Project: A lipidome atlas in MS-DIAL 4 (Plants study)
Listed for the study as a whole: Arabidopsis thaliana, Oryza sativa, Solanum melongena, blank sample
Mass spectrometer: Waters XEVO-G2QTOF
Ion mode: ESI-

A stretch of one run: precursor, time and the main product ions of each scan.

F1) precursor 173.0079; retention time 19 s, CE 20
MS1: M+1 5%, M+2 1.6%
117.034  100; 134.027  92

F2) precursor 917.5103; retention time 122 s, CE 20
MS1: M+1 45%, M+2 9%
179.043  13; 179.057  10; 195.142  8; 213.148  95; 214.159  9; 221.069  10; 235.086  19; 277.190  8; 277.217  70; 287.068  10; 287.085  10; 362.068  8; 397.136  100; 397.341  23; 415.131  24; 416.142  14; 416.190  9; 473.384  9; 593.293  27; 594.281  25; 611.332  9; 657.359  22; 658.361  12; 675.350  29; 676.388  11; 860.395  21; 871.524  59; 872.508  67

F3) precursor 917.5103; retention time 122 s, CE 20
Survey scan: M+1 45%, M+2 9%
123.040  3; 175.060  10; 179.055  9; 194.042  4; 213.153  100; 213.270  12; 221.063  4; 235.081  9; 236.100  4; 263.079  12; 277.217  66; 277.242  5; 379.117  8; 397.141  56; 398.144  8; 415.150  23; 526.705  3; 546.758  4; 611.310  21; 611.377  4; 657.354  8; 675.337  15; 676.356  10; 677.412  3; 864.508  11; 871.491  38; 872.514  12

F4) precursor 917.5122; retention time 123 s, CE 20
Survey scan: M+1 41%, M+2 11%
101.026  5; 161.048  4; 195.142  4; 196.866  3; 213.152  85; 214.152  5; 235.084  4; 242.052  3; 259.785  3; 277.220  40; 278.224  10; 379.116  10; 397.133  100; 398.141  11; 415.135  13; 415.170  4; 519.246  4; 593.284  24; 594.323  4; 611.274  15; 611.322  4; 657.326  4; 659.365  4; 675.370  12; 769.289  8; 871.487  27; 871.541  8; 872.516  6

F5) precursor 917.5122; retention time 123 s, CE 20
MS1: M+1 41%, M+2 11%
101.023  10; 131.037  8; 213.140  39; 213.155  100; 214.129  9; 214.164  18; 218.899  9; 277.209  60; 296.227  8; 319.222  10; 323.074  8; 323.094  17; 379.154  9; 397.140  44; 398.135  18; 415.143  11; 416.136  9; 502.254  11; 593.287  25; 593.772  9; 594.298  9; 657.354  9; 675.388  10; 676.348  72; 870.500  9; 871.544  75; 884.323  10; 896.431  9

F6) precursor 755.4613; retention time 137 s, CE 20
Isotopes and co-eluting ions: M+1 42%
131.011  2; 161.046  4; 170.045  9; 170.888  2; 176.835  3; 195.137  3; 195.157  3; 213.152  99; 214.154  18; 215.160  3; 236.086  5; 253.080  4; 253.095  14; 254.102  6; 254.148  3; 273.314  3; 277.214  100; 278.228  6; 279.212  12; 431.234  3; 432.484  4; 449.243  2; 473.356  9; 474.378  2; 513.315  2; 514.303  5; 690.022  2; 709.452  7

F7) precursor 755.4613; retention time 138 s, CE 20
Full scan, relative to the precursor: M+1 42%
142.169  2; 149.846  5; 161.039  3; 169.866  3; 183.141  4; 195.125  2; 197.813  5; 213.147  91; 214.154  7; 214.169  4; 243.247  5; 251.974  4; 253.091  14; 254.096  10; 254.155  15; 254.265  3; 273.727  15; 277.215  100; 278.218  32; 279.219  2; 431.239  6; 473.343  4; 473.367  4; 474.376  4; 513.299  10; 548.178  3; 710.450  2; 712.950  4

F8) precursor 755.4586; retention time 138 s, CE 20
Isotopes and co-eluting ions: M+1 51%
134.891  3; 178.840  2; 182.839  8; 183.171  2; 195.143  3; 213.149  100; 214.150  10; 235.069  11; 235.960  2; 253.093  28; 277.219  78; 278.217  24; 281.256  2; 473.357  5; 513.307  7; 513.335  3; 514.336  3; 709.451  3; 710.454  4

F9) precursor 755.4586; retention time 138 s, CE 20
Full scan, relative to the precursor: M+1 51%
107.063  2; 195.140  7; 213.152  66; 214.151  19; 235.084  3; 253.091  9; 254.096  6; 267.165  2; 277.216  100; 278.214  12; 345.011  3; 431.229  3; 469.264  3; 473.368  3; 474.358  3; 513.293  7

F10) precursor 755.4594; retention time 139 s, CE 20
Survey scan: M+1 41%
101.021  3; 127.080  3; 195.137  5; 213.149  100; 214.155  19; 215.155  3; 235.083  23; 253.095  13; 254.099  3; 277.218  78; 278.224  12; 449.224  5; 472.696  2; 473.368  4; 474.367  3; 504.223  3; 513.325  5; 514.318  4; 710.460  3; 711.438  3

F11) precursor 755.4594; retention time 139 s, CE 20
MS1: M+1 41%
195.136  7; 213.148  61; 214.154  12; 235.099  2; 253.086  4; 253.098  9; 277.217  100; 277.305  5; 278.224  17; 279.226  6; 431.227  4; 473.366  4; 513.313  4; 514.301  4

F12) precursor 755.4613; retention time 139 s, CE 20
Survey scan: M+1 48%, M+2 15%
195.124  2; 195.138  4; 195.149  3; 213.111  10; 213.150  72; 214.148  4; 253.097  15; 254.104  4; 277.219  100; 278.222  19; 279.223  6; 473.369  7; 513.325  5; 709.452  4; 710.436  2

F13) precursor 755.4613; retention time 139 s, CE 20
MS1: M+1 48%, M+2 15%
195.139  3; 213.149  63; 214.160  2; 235.077  5; 253.096  11; 254.094  3; 254.224  2; 277.220  100; 278.230  8; 473.373  4; 513.306  6; 514.310  3

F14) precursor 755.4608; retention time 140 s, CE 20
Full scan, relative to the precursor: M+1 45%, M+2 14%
169.880  3; 184.142  9; 195.137  4; 211.138  3; 213.150  60; 214.143  3; 235.081  5; 253.091  19; 253.170  3; 277.216  100; 278.218  22; 279.228  6; 431.209  3; 431.235  6; 473.360  3; 474.358  2; 513.289  6; 513.328  4; 514.288  4; 696.467  3; 709.409  12; 748.707  2

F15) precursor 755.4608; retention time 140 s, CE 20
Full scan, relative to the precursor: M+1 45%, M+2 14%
113.025  2; 195.143  4; 213.150  65; 214.151  14; 242.909  4; 253.090  18; 254.091  3; 277.216  100; 278.220  31; 279.246  2; 473.355  4; 513.275  3; 513.315  13; 514.311  2

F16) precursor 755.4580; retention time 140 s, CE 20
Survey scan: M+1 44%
131.035  3; 161.043  2; 213.148  38; 214.155  12; 237.082  3; 253.092  13; 253.282  2; 277.219  100; 278.204  7; 278.227  22; 279.234  5; 302.154  3; 431.228  3; 473.362  4; 513.309  7; 514.302  2; 516.324  3; 755.454  4

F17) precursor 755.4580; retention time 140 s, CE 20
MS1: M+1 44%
127.039  2; 157.055  2; 179.062  2; 196.143  3; 213.150  64; 214.156  8; 235.090  3; 253.088  14; 254.100  3; 274.017  5; 277.217  100; 277.246  6; 277.306  6; 278.211  61; 279.232  7; 431.229  5; 474.369  2; 513.289  4; 514.301  4; 515.315  3

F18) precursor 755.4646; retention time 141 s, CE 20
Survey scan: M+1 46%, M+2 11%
161.047  16; 195.133  13; 213.152  40; 214.151  5; 214.165  5; 235.059  5; 236.080  6; 253.092  23; 253.248  2; 254.098  8; 273.825  4; 277.189  4; 277.217  100; 277.291  2; 277.325  2; 278.223  25; 352.723  2; 444.684  3; 513.280  4; 513.305  10; 514.320  15; 515.322  12; 515.434  2; 543.824  3; 561.293  2; 655.979  2; 709.481  4; 755.458  2

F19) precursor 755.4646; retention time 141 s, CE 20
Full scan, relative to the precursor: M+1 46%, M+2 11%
161.042  6; 179.051  2; 183.138  6; 213.150  58; 214.154  7; 235.082  5; 253.095  6; 253.126  13; 254.103  2; 277.219  100; 277.346  3; 278.210  5; 327.737  3; 332.158  2; 337.926  2; 443.166  3; 473.366  7; 513.290  14; 513.337  6; 514.317  3; 548.058  4; 571.579  2; 574.578  2; 651.711  4; 709.445  2

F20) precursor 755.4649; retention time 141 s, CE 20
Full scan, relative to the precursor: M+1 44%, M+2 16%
101.019  19; 139.027  3; 183.138  4; 195.139  5; 213.146  33; 214.153  4; 235.070  18; 235.095  3; 253.096  38; 276.234  3; 277.218  100; 278.210  7; 280.811  4; 288.756  3; 431.224  5; 450.230  5; 474.366  6; 512.571  4; 513.304  8; 513.330  5; 514.296  5; 708.404  4; 755.460  3

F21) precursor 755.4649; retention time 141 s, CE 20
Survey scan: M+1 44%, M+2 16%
180.059  11; 183.130  8; 195.145  7; 211.147  12; 213.150  71; 235.074  18; 253.087  41; 277.215  100; 277.233  69; 278.224  27; 473.374  34; 474.432  7; 491.902  18; 563.567  6; 672.665  8

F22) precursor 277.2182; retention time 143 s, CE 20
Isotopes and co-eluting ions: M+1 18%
141.925  64; 154.093  47; 199.847  53; 207.855  100; 243.841  67; 271.210  47

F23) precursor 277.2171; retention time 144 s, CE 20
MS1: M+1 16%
104.918  13; 168.867  16; 180.838  17; 225.876  14; 231.025  32; 261.845  16; 277.220  100

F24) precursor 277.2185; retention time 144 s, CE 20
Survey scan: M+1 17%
137.988  55; 145.888  58; 225.870  81; 226.872  100; 243.834  71; 250.844  100

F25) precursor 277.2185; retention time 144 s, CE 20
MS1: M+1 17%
198.979  46; 207.862  100; 207.937  84; 208.866  54; 226.824  46

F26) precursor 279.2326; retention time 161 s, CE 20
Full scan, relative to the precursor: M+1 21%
124.998  10; 145.898  27; 145.932  17; 178.829  10; 227.864  11; 234.933  14; 243.834  16; 245.835  17; 245.851  11; 251.805  10; 261.201  10; 279.235  100

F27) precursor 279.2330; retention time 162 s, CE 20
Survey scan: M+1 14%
99.920  71; 125.057  100; 183.135  64; 199.137  81; 243.847  55; 252.909  55; 274.748  74

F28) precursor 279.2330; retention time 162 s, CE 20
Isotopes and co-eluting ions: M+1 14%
100.117  63; 140.032  63; 172.878  100; 178.846  85; 207.861  78; 227.857  67; 269.848  63

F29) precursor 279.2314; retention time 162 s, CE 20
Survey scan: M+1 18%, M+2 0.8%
121.136  50; 138.891  100; 142.007  33; 148.918  37; 174.915  39; 195.858  31; 198.915  31; 199.245  31; 227.846  44; 243.828  54; 263.840  96

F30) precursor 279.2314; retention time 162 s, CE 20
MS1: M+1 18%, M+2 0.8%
159.890  47; 166.854  35; 172.053  35; 195.015  82; 218.862  35; 228.828  100; 247.812  39

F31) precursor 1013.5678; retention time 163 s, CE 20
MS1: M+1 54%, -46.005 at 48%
179.054  13; 276.213  10; 277.210  15; 278.206  100; 291.202  72; 293.198  21; 361.108  9; 380.130  11; 397.136  35; 415.145  13; 565.295  29; 675.364  11; 689.314  10; 689.362  20; 690.903  24; 933.563  16; 934.555  12; 949.556  69; 950.525  42; 950.635  10; 951.546  21; 960.519  16; 965.191  10; 968.591  11; 971.588  11; 995.548  11; 997.560  26; 1004.553  10

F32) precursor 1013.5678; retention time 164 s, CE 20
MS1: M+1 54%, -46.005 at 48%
161.037  14; 179.057  81; 233.157  13; 235.087  15; 263.065  11; 273.181  61; 275.202  13; 277.212  18; 278.224  19; 291.182  13; 291.220  25; 292.201  100; 300.890  15; 309.185  18; 310.210  15; 397.141  76; 398.149  15; 415.142  43; 460.406  19; 557.911  12; 671.335  25; 672.308  13; 689.343  11; 690.349  18; 932.590  15; 949.535  44; 950.564  11; 967.557  21

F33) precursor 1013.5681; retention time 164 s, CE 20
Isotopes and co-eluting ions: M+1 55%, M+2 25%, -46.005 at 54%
179.064  25; 215.049  90; 221.064  19; 273.171  22; 277.083  18; 277.220  100; 291.199  83; 323.096  17; 335.091  18; 397.065  30; 397.129  35; 397.150  18; 398.150  25; 509.285  22; 671.322  18; 671.356  22; 671.487  26; 673.319  18; 677.368  25; 808.410  19; 893.498  23; 920.355  20; 949.540  40; 950.554  62; 968.571  24; 969.557  20; 1010.862  22; 1011.478  22

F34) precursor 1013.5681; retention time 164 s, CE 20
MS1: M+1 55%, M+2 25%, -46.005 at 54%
101.025  9; 179.059  11; 235.090  9; 259.098  19; 277.224  88; 278.090  25; 278.229  25; 291.199  100; 291.234  11; 292.202  41; 310.206  10; 379.129  9; 397.135  85; 398.154  19; 415.164  19; 561.625  9; 575.727  9; 606.230  9; 671.348  21; 672.365  18; 675.361  11; 690.285  15; 732.035  9; 750.255  13; 752.317  12; 934.505  12; 947.398  11; 951.587  9

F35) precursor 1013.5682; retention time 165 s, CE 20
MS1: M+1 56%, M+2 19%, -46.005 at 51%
113.025  12; 253.085  10; 277.208  20; 277.224  61; 278.217  12; 278.229  13; 291.197  100; 323.085  10; 372.108  12; 397.115  20; 397.140  46; 415.140  33; 416.145  15; 469.094  13; 671.345  33; 676.374  31; 689.332  23; 946.454  55; 949.517  27; 949.582  38; 950.558  50; 967.548  23; 968.611  13; 976.026  13; 997.583  26; 1000.605  17; 1003.539  23; 1013.571  35

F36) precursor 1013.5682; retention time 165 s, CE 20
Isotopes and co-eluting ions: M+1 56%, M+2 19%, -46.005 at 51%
261.781  14; 276.199  24; 277.079  23; 277.217  34; 291.182  100; 291.205  64; 305.089  10; 305.196  12; 323.667  10; 333.196  13; 397.094  11; 397.136  58; 415.168  12; 504.375  10; 530.626  10; 630.530  30; 657.354  10; 675.363  60; 872.545  10; 886.316  10; 949.538  24; 950.558  23; 951.577  12; 965.406  10

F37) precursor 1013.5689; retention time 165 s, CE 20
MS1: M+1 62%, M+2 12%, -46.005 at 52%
101.026  12; 134.963  11; 146.160  10; 161.045  24; 233.158  13; 235.092  16; 248.199  10; 273.201  24; 277.218  65; 278.217  12; 291.194  75; 292.196  100; 379.129  14; 384.326  10; 397.133  23; 398.122  10; 415.144  12; 672.317  13; 673.282  24; 677.387  27; 689.354  29; 949.557  79; 950.558  43; 951.568  10; 967.597  26; 968.564  37; 996.434  12; 1011.481  21

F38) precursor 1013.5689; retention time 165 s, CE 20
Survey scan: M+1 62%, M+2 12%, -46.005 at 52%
178.834  62; 179.061  24; 205.053  24; 210.898  49; 211.137  24; 277.213  100; 291.194  45; 292.200  27; 293.027  20; 305.224  25; 379.129  22; 389.145  20; 397.135  45; 442.987  20; 481.140  20; 517.016  20; 568.354  20; 646.635  28; 671.330  24; 672.361  20; 675.386  32; 690.344  26; 697.545  20; 757.758  20; 832.402  71; 835.052  20; 836.432  24; 949.531  51

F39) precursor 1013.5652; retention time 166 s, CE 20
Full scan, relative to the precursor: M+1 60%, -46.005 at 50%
112.874  15; 113.932  8; 126.062  14; 191.175  8; 215.215  14; 235.093  9; 236.061  11; 291.186  87; 305.171  12; 379.124  16; 397.115  100; 397.142  17; 415.144  20; 657.339  21; 671.291  13; 690.344  13; 861.542  11; 933.524  9; 949.546  16; 950.543  9; 951.466  12; 951.531  20; 967.566  42; 987.578  21; 988.548  14; 995.491  8; 997.552  11; 1003.539  12

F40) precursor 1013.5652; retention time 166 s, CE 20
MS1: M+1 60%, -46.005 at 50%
119.025  12; 141.018  16; 154.921  11; 171.026  16; 217.080  12; 233.228  18; 244.250  11; 246.060  11; 274.186  14; 277.203  31; 277.224  12; 291.183  100; 291.202  60; 309.200  22; 315.189  15; 349.236  11; 415.148  17; 469.507  11; 512.515  11; 567.622  16; 675.360  39; 689.348  12; 709.043  11; 898.151  11; 902.389  20; 949.537  49; 952.210  13; 970.328  12

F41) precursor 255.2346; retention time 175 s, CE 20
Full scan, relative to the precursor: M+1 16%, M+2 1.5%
99.927  37; 137.004  23; 151.870  27; 159.890  19; 164.875  36; 166.862  38; 197.812  22; 202.842  30; 203.830  22; 219.840  49; 255.231  100

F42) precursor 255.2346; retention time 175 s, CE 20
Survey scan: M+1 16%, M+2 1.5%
186.848  100

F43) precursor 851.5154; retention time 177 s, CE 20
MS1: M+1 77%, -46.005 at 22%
101.022  12; 151.875  7; 157.124  4; 225.007  4; 233.231  5; 245.059  4; 247.197  5; 249.180  5; 253.091  8; 275.205  4; 277.218  100; 278.243  8; 279.219  5; 279.233  5; 291.194  50; 291.220  5; 292.209  12; 473.186  5; 516.294  5; 527.293  9; 528.287  5; 759.357  4; 762.470  7; 789.498  6; 793.491  15; 795.513  5; 805.510  4; 849.482  8

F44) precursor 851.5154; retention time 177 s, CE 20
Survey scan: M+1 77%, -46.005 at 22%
153.126  7; 234.146  5; 251.173  4; 253.097  23; 254.108  5; 273.201  4; 275.193  6; 277.219  100; 278.221  8; 291.196  71; 292.193  23; 292.964  4; 293.199  8; 309.218  4; 346.889  4; 348.160  8; 388.911  3; 469.210  5; 509.281  5; 515.611  3; 527.302  4; 528.255  4; 548.733  3; 552.425  7; 566.276  4; 735.153  4; 787.534  4; 788.498  8

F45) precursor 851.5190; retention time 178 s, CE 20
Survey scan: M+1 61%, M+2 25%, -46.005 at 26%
101.023  5; 163.147  4; 185.125  4; 229.207  3; 233.221  3; 235.083  3; 236.077  3; 244.134  3; 253.058  3; 253.100  3; 254.102  6; 273.187  10; 274.192  4; 277.214  100; 278.225  30; 279.225  3; 291.197  72; 292.200  6; 308.045  3; 471.739  3; 527.278  3; 528.298  4; 545.307  5; 562.811  3; 591.120  3; 763.398  3; 834.161  4; 849.490  3

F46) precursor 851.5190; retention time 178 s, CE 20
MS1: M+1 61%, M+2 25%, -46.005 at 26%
152.993  2; 168.037  5; 176.842  2; 211.134  7; 247.196  4; 251.159  7; 253.078  22; 255.239  3; 273.188  4; 275.188  3; 275.206  6; 277.220  79; 278.213  14; 278.242  4; 283.003  3; 291.196  100; 291.229  3; 292.203  14; 293.223  3; 353.108  2; 514.312  3; 527.278  3; 762.405  6; 763.403  5; 787.448  3; 788.491  7; 807.230  2; 816.575  9

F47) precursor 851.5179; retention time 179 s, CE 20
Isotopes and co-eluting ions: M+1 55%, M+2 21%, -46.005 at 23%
113.024  2; 183.008  2; 207.134  6; 225.152  5; 233.175  2; 235.076  5; 273.173  5; 273.189  7; 276.885  5; 277.220  100; 278.226  7; 279.232  4; 291.163  5; 291.196  53; 292.192  14; 292.220  2; 471.255  2; 509.260  2; 513.291  6; 514.309  2; 527.286  11; 528.282  3; 583.864  3; 585.137  2; 770.543  7; 787.499  5; 788.546  2

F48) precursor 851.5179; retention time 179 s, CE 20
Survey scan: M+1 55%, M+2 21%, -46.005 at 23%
119.038  3; 143.037  3; 179.142  4; 195.807  2; 230.195  6; 235.083  8; 235.162  3; 251.169  3; 253.089  8; 254.098  5; 275.193  2; 275.209  3; 276.211  3; 277.219  90; 278.220  21; 279.236  3; 291.198  100; 292.201  24; 293.192  4; 294.211  2; 309.207  5; 408.220  4; 409.225  5; 513.312  3; 698.389  4; 788.501  6; 808.320  3; 831.509  4

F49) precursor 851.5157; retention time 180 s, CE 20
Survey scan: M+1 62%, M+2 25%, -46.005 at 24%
210.903  3; 233.232  3; 235.085  7; 235.103  3; 247.209  3; 253.094  16; 275.207  8; 277.216  100; 278.204  5; 278.220  11; 279.235  3; 291.198  93; 292.198  30; 347.266  3; 363.705  2; 413.217  3; 414.940  5; 435.254  3; 512.268  5; 513.307  19; 527.274  5; 528.305  6; 545.287  3; 722.429  2; 771.483  3; 787.472  11; 789.469  2; 807.517  3

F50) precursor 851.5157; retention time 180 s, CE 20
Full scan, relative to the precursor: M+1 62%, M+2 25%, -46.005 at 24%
107.104  3; 111.080  2; 129.019  4; 155.107  2; 157.050  2; 187.104  2; 217.155  3; 236.091  4; 253.087  11; 254.077  2; 255.237  3; 277.215  100; 278.223  12; 278.246  2; 291.094  2; 291.197  59; 292.201  5; 347.191  2; 420.154  2; 513.316  7; 527.289  6; 748.353  2; 762.452  2; 787.485  3; 787.530  5; 799.542  3; 830.450  2; 849.528  2

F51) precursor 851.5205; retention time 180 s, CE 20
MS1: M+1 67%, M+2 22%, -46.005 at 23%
101.024  6; 211.148  5; 235.088  4; 247.211  6; 253.088  15; 255.237  7; 273.191  4; 275.198  12; 275.210  6; 277.218  100; 278.230  12; 291.200  60; 291.227  6; 292.207  31; 292.861  5; 293.975  9; 313.043  6; 511.309  4; 513.309  4; 513.806  4; 523.157  4; 527.280  4; 528.280  4; 665.335  10; 734.448  17; 750.343  4; 761.420  5; 789.516  4
